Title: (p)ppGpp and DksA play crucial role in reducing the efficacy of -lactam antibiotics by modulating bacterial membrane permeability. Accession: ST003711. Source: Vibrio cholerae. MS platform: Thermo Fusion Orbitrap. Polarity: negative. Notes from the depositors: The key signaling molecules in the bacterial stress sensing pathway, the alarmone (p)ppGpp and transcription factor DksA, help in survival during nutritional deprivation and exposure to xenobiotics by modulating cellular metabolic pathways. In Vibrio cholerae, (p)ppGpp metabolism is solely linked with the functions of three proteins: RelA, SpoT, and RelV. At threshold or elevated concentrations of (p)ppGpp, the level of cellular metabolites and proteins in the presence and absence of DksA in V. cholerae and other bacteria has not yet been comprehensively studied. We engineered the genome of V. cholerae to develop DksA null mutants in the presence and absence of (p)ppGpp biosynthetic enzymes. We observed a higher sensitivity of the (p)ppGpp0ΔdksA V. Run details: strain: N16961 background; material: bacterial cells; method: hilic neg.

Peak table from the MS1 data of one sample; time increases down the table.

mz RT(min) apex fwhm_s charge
115.0399 18.06 4.6e4 35 -
124.0402 18.06 1.5e4 485 -
388.9129 18.06 7.2e3 116 -
352.9971 18.09 4.9e3 129 -
306.8535 18.15 5.1e3 97 -
220.1469 18.18 3.4e4 228 1
142.0508 18.21 8.5e3 80 -
173.0819 18.21 5.2e3 288 -
410.9099 18.26 4.8e3 63 -
143.0712 18.32 4.2e4 28 -
154.9472 18.32 8.5e3 30 -
127.0011 18.35 3.3e4 23 -
231.0063 18.38 4.7e3 27 -
134.0471 18.41 3.6e4 39 -
145.0869 18.41 1.4e4 646 -
624.7461 18.44 5.0e3 81 -
127.0011 18.50 3.2e4 14 -
172.0629 18.50 5.4e3 23 -
134.0471 18.53 3.9e4 18 -
134.9444 18.56 6.5e3 101 -
132.0202 18.56 5.0e3 25 -
221.0667 18.59 5.9e3 89 -
125.8997 18.59 4.7e3 18 -
163.0399 18.65 6.9e3 85 -
648.7907 18.68 5.0e3 39 -
296.9188 18.71 5.6e3 27 -
662.7671 18.77 4.7e3 78 -
506.7482 18.79 5.9e3 16 -
94.0296 18.79 4.8e3 148 -
139.0511 18.83 4.8e3 104 -
123.0086 18.86 5.7e3 186 -
506.8053 18.86 4.7e3 23 -
506.8887 18.88 8.5e3 50 -
159.1025 18.91 1.0e4 143 -
157.0869 18.94 4.0e4 158 -
151.0611 18.94 9.1e3 202 -
167.9870 18.94 4.7e3 25 -
310.9345 18.97 2.7e4 671 -
184.9943 18.97 7.0e3 85 -
144.0665 18.97 5.8e3 98 -
87.0086 19.00 2.0e4 701 -
91.0035 19.00 1.3e4 522 -
117.0556 19.00 1.2e4 68 -
134.8945 19.03 3.6e4 89 -
114.0195 19.03 1.7e4 87 -
167.0713 19.03 5.4e3 99 -
185.1183 19.06 1.8e4 742 -
624.7462 19.06 4.6e3 48 -
115.0399 19.09 4.9e4 36 1
129.0556 19.09 4.8e4 46 -
127.0399 19.09 7.4e3 21 -
159.0661 19.09 5.1e3 34 -
328.9007 19.12 1.0e4 389 -
330.8981 19.12 5.9e3 96 -
312.9269 19.12 4.8e3 171 -
143.0712 19.15 4.3e4 87 -
140.0352 19.15 6.5e3 274 -
158.0902 19.15 5.1e3 43 -
686.8114 19.15 4.9e3 30 -
338.8935 19.21 8.2e3 105 -
378.8856 19.21 5.7e3 20 -
115.0399 19.27 4.7e4 53 -
134.0471 19.27 3.9e4 36 -
169.8746 19.27 7.1e3 78 -
155.0461 19.33 6.5e3 55 -
98.0246 19.36 3.9e4 80 -
158.9117 19.36 2.8e4 75 -
169.8771 19.36 2.0e4 128 -
95.0249 19.36 1.4e4 138 -
240.9164 19.36 1.0e4 119 -
87.0198 19.36 7.2e3 498 -
225.1861 19.36 5.2e3 51 -
83.0249 19.39 4.4e4 131 -
102.0195 19.39 1.2e4 274 -
113.0355 19.39 1.1e4 51 -
232.9792 19.39 7.3e3 156 -
112.0038 19.39 5.0e3 203 -
134.8945 19.42 4.6e4 14 -
167.9832 19.42 1.6e4 295 -
309.1742 19.42 1.2e4 11 -
353.2006 19.42 8.6e3 11 -
421.2268 19.42 6.6e3 11 -
295.2280 19.42 6.0e3 11 -
534.8480 19.42 5.6e3 121 -
129.0304 19.42 5.5e3 30 -
127.0511 19.42 4.7e3 32 -
293.1796 19.45 3.3e4 9 -
160.9113 19.45 2.6e4 80 -
297.2437 19.45 2.1e4 18 -
423.1617 19.45 1.7e4 9 -
125.0355 19.45 1.5e4 34 -
337.2058 19.45 1.0e4 7 -
385.1015 19.45 8.3e3 7 -
323.1689 19.45 7.8e3 7 -
138.0307 19.45 5.5e3 41 -
241.2174 19.48 3.4e4 12 -
267.2332 19.48 1.4e4 11 -
299.2594 19.48 1.2e4 11 -
271.2281 19.48 1.0e4 12 -
229.0018 19.48 9.1e3 82 -
